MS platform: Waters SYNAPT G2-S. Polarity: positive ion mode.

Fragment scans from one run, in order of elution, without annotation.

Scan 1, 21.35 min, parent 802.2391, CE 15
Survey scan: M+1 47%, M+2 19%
m/z: 202.809; 283.253; 341.171; 355.069; 474.204; 478.726; 510.414; 528.347; 575.539; 606.392; 641.929; 663.662; 690.548; 752.768
Rel. Int.: 1.00; 0.45; 0.54; 0.44; 0.44; 0.44; 0.60; 0.54; 0.56; 0.65; 0.70; 0.47; 0.46; 0.58

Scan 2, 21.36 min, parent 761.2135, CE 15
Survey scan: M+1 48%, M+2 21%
m/z: 147.065; 207.033; 221.083; 281.050; 282.052; 283.047; 326.963; 341.018; 342.017; 343.016; 344.013; 355.067; 417.030; 431.084
Rel. Int.: 0.44; 0.23; 0.31; 1.00; 0.42; 0.85; 0.17; 0.53; 0.35; 0.55; 0.16; 0.17; 0.18; 0.21

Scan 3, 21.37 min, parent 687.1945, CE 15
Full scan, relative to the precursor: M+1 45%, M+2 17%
m/z: 147.066; 207.034; 221.083; 281.049; 341.016; 342.017; 343.013; 344.017; 355.069; 357.066; 402.979; 429.083; 431.086; 687.195
Rel. Int.: 0.41; 0.29; 0.45; 0.51; 0.64; 0.82; 1.00; 0.41; 0.37; 0.40; 0.26; 0.26; 0.74; 0.36

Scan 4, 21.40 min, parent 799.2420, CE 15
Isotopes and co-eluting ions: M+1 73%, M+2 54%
m/z: 153.114; 191.066; 210.834; 279.027; 407.048; 426.052; 437.922; 617.414; 628.390; 664.616; 733.061; 777.909; 783.043; 794.511
Rel. Int.: 0.54; 0.67; 0.55; 1.00; 0.64; 0.60; 0.58; 0.60; 0.95; 0.57; 0.96; 0.56; 0.57; 0.54

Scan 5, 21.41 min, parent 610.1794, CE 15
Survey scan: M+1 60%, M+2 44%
m/z: 147.066; 149.044; 207.032; 221.084; 266.998; 267.996; 281.050; 282.052; 326.966; 355.068; 356.068; 357.068; 400.984; 415.035
Rel. Int.: 0.13; 0.10; 0.07; 0.41; 0.81; 0.08; 0.46; 0.09; 0.08; 1.00; 0.25; 0.20; 0.18; 0.08

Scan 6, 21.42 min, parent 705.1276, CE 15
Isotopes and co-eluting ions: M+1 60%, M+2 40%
m/z: 180.109; 212.848; 338.691; 360.284; 431.460; 471.143; 497.235; 517.393; 576.298; 624.880; 662.941; 696.964; 697.546; 705.135
Rel. Int.: 0.13; 0.21; 0.13; 0.11; 0.11; 0.13; 0.12; 0.24; 0.19; 0.14; 0.12; 0.19; 0.16; 1.00

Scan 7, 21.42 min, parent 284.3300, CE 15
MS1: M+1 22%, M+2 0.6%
m/z: 107.049; 107.087; 144.083; 205.016; 209.783; 231.178; 240.230; 250.967; 251.970; 254.884; 266.997; 267.006; 268.983; 284.329
Rel. Int.: 0.06; 0.06; 0.08; 0.04; 0.20; 0.05; 0.07; 0.11; 0.07; 0.04; 0.19; 0.04; 0.06; 1.00

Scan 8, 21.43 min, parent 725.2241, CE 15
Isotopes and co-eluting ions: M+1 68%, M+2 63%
m/z: 137.059; 223.063; 236.151; 272.793; 281.049; 342.662; 343.050; 355.678; 424.138; 478.305; 589.418; 594.493; 669.204; 710.513
Rel. Int.: 0.98; 0.75; 0.75; 0.74; 0.92; 0.74; 1.00; 0.77; 0.71; 0.77; 0.77; 0.69; 0.69; 0.82

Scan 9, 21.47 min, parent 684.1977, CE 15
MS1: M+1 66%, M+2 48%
m/z: 147.066; 207.032; 221.085; 266.998; 281.050; 324.985; 341.016; 342.017; 343.011; 355.068; 400.983; 429.086; 430.086; 684.198
Rel. Int.: 0.21; 0.38; 0.43; 0.33; 0.28; 0.15; 1.00; 0.36; 0.18; 0.32; 0.16; 0.54; 0.25; 0.15

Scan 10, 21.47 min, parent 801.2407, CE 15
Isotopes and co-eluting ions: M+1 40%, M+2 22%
m/z: 181.859; 184.072; 188.930; 222.091; 320.714; 359.028; 412.991; 425.340; 450.938; 473.709; 500.992; 511.653; 574.423; 652.398
Rel. Int.: 0.52; 0.40; 0.66; 0.46; 0.36; 0.34; 0.88; 0.34; 0.79; 1.00; 0.62; 0.36; 0.79; 0.40

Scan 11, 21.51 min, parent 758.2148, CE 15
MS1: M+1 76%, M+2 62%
m/z: 147.065; 207.033; 221.084; 266.997; 281.050; 282.051; 326.966; 341.015; 342.016; 355.068; 415.033; 429.084; 503.106; 758.212
Rel. Int.: 0.20; 0.18; 0.34; 0.10; 1.00; 0.29; 0.11; 0.49; 0.17; 0.20; 0.14; 0.20; 0.15; 0.18

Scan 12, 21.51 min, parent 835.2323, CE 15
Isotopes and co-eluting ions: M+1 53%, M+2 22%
m/z: 147.066; 221.085; 222.083; 223.080; 266.997; 268.994; 281.051; 283.050; 343.013; 355.063; 355.070; 356.069; 357.068; 835.235
Rel. Int.: 0.21; 0.64; 0.20; 0.36; 0.29; 0.20; 1.00; 0.46; 0.18; 0.29; 0.70; 0.31; 0.98; 0.42

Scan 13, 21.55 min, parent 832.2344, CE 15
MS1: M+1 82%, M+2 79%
m/z: 147.065; 207.032; 221.084; 266.998; 281.050; 282.050; 326.964; 341.017; 355.068; 356.067; 357.065; 416.036; 429.087; 832.232
Rel. Int.: 0.15; 0.18; 0.44; 0.33; 0.56; 0.16; 0.12; 0.25; 1.00; 0.30; 0.18; 0.10; 0.11; 0.20

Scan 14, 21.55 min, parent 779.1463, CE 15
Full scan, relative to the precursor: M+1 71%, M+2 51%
m/z: 227.191; 278.827; 332.194; 464.968; 498.420; 505.246; 535.464; 537.489; 623.164; 707.631; 728.224; 739.528; 743.510; 779.144
Rel. Int.: 0.07; 0.10; 0.09; 0.15; 0.07; 0.07; 0.09; 0.11; 0.08; 0.16; 0.13; 0.13; 0.07; 1.00

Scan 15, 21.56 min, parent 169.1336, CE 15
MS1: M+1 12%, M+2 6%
m/z: 111.095; 135.094; 137.090; 140.046; 153.141; 169.132
Rel. Int.: 0.60; 0.58; 0.49; 0.44; 0.65; 1.00

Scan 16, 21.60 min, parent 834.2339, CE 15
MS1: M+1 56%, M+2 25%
m/z: 207.031; 221.084; 266.998; 281.049; 282.051; 283.050; 327.964; 341.017; 342.018; 343.013; 355.067; 356.071; 357.066; 834.233
Rel. Int.: 0.23; 0.50; 0.55; 0.67; 0.45; 0.40; 0.15; 0.40; 0.21; 0.17; 1.00; 0.80; 0.59; 0.22

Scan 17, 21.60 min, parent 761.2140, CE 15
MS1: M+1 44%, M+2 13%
m/z: 147.066; 207.032; 221.083; 223.080; 281.050; 282.050; 283.051; 341.015; 342.016; 343.014; 344.013; 415.036; 431.083; 505.109
Rel. Int.: 0.28; 0.24; 0.39; 0.15; 1.00; 0.73; 0.30; 0.34; 0.26; 0.26; 0.16; 0.20; 0.19; 0.18

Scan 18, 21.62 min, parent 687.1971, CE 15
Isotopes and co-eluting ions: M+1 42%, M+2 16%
m/z: 207.031; 221.084; 222.086; 223.079; 341.015; 342.016; 343.014; 344.013; 355.070; 356.065; 357.066; 430.085; 431.084; 431.093
Rel. Int.: 0.32; 0.25; 0.41; 0.27; 0.41; 0.41; 1.00; 0.32; 0.39; 0.31; 0.30; 0.33; 0.42; 0.36

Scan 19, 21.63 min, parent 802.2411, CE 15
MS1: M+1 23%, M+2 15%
m/z: 123.118; 184.073; 227.178; 376.232; 409.261; 433.224; 436.364; 521.426; 525.286; 564.826; 598.502; 641.703; 663.452; 779.818
Rel. Int.: 0.28; 1.00; 0.34; 0.40; 0.46; 0.28; 0.37; 0.30; 0.33; 0.32; 0.32; 0.31; 0.26; 0.39

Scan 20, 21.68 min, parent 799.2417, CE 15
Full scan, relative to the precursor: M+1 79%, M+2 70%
m/z: 157.958; 288.820; 364.094; 381.341; 465.234; 539.882; 554.900; 587.649; 588.278; 625.425; 631.754; 637.035; 676.710; 758.597
Rel. Int.: 0.61; 0.75; 0.58; 0.65; 0.64; 1.00; 0.62; 0.69; 0.63; 0.56; 0.74; 0.89; 0.57; 0.64

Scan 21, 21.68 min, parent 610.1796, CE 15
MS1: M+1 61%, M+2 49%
m/z: 147.066; 221.085; 266.998; 267.998; 268.998; 281.049; 282.049; 285.008; 326.965; 355.070; 356.069; 357.070; 400.982; 401.981
Rel. Int.: 0.26; 0.54; 0.69; 0.23; 0.13; 0.49; 0.14; 0.10; 0.14; 1.00; 0.43; 0.15; 0.29; 0.12

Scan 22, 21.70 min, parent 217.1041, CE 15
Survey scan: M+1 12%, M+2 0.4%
m/z: 106.006; 135.091; 136.114; 144.085; 147.090; 149.058; 157.096; 161.108; 173.114; 174.037; 176.148; 180.074; 188.070; 200.062
Rel. Int.: 0.44; 0.25; 0.47; 0.26; 0.25; 0.34; 0.31; 0.46; 0.96; 1.00; 0.44; 0.37; 0.28; 0.90

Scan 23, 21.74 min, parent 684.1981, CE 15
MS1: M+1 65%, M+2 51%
m/z: 147.066; 207.032; 221.084; 222.084; 266.999; 281.050; 341.016; 342.018; 343.014; 355.069; 429.085; 430.092; 431.087; 684.197
Rel. Int.: 0.20; 0.31; 0.40; 0.14; 0.26; 0.28; 1.00; 0.32; 0.25; 0.50; 0.60; 0.14; 0.14; 0.15

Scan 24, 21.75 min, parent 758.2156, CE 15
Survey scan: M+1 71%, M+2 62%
m/z: 147.066; 207.032; 221.084; 266.999; 281.050; 282.051; 283.048; 326.965; 341.017; 355.070; 415.035; 429.086; 503.103; 758.215
Rel. Int.: 0.20; 0.19; 0.22; 0.13; 1.00; 0.29; 0.16; 0.13; 0.37; 0.13; 0.16; 0.20; 0.16; 0.16

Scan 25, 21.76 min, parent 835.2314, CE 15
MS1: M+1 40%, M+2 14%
m/z: 147.064; 221.084; 267.001; 281.051; 282.051; 283.046; 328.963; 341.014; 355.069; 356.067; 357.068; 358.063; 415.033; 835.242
Rel. Int.: 0.32; 0.67; 0.34; 0.53; 0.33; 0.37; 0.23; 0.28; 1.00; 0.66; 0.91; 0.33; 0.21; 0.20

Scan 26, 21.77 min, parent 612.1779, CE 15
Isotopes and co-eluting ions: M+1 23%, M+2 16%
m/z: 192.830; 221.085; 222.087; 266.999; 267.993; 268.004; 281.049; 282.049; 283.047; 355.067; 355.076; 356.068; 357.067; 358.067
Rel. Int.: 0.92; 0.41; 0.20; 0.47; 0.22; 0.21; 0.59; 0.46; 0.31; 0.52; 0.23; 1.00; 0.96; 0.35

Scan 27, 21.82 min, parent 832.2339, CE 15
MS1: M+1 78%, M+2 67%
m/z: 147.064; 207.032; 221.084; 266.998; 268.000; 281.051; 282.050; 283.048; 341.017; 355.067; 356.068; 357.066; 400.982; 832.232
Rel. Int.: 0.17; 0.26; 0.57; 0.34; 0.13; 1.00; 0.23; 0.16; 0.40; 0.96; 0.35; 0.28; 0.15; 0.34

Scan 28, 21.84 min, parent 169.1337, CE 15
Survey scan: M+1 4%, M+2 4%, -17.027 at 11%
m/z: 127.053; 130.078; 136.091; 138.051; 138.057; 145.099; 150.036; 169.131; 169.135
Rel. Int.: 1.00; 0.46; 0.40; 0.27; 0.43; 0.32; 0.36; 0.66; 0.24

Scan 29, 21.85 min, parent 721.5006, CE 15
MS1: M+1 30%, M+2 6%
m/z: 114.894; 160.901; 199.095; 227.197; 241.249; 247.244; 339.788; 406.273; 422.179; 436.796; 462.283; 611.318; 644.490; 656.424
Rel. Int.: 0.63; 1.00; 0.49; 0.47; 0.56; 0.43; 0.47; 0.65; 0.44; 0.48; 0.49; 0.42; 0.72; 0.43

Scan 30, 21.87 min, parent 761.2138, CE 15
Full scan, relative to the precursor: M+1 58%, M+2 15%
m/z: 147.064; 149.046; 221.083; 281.045; 281.051; 282.052; 283.046; 328.960; 341.014; 342.018; 343.015; 357.071; 417.032; 431.083
Rel. Int.: 0.30; 0.22; 0.29; 0.23; 0.68; 0.72; 1.00; 0.22; 0.24; 0.29; 0.27; 0.20; 0.32; 0.26
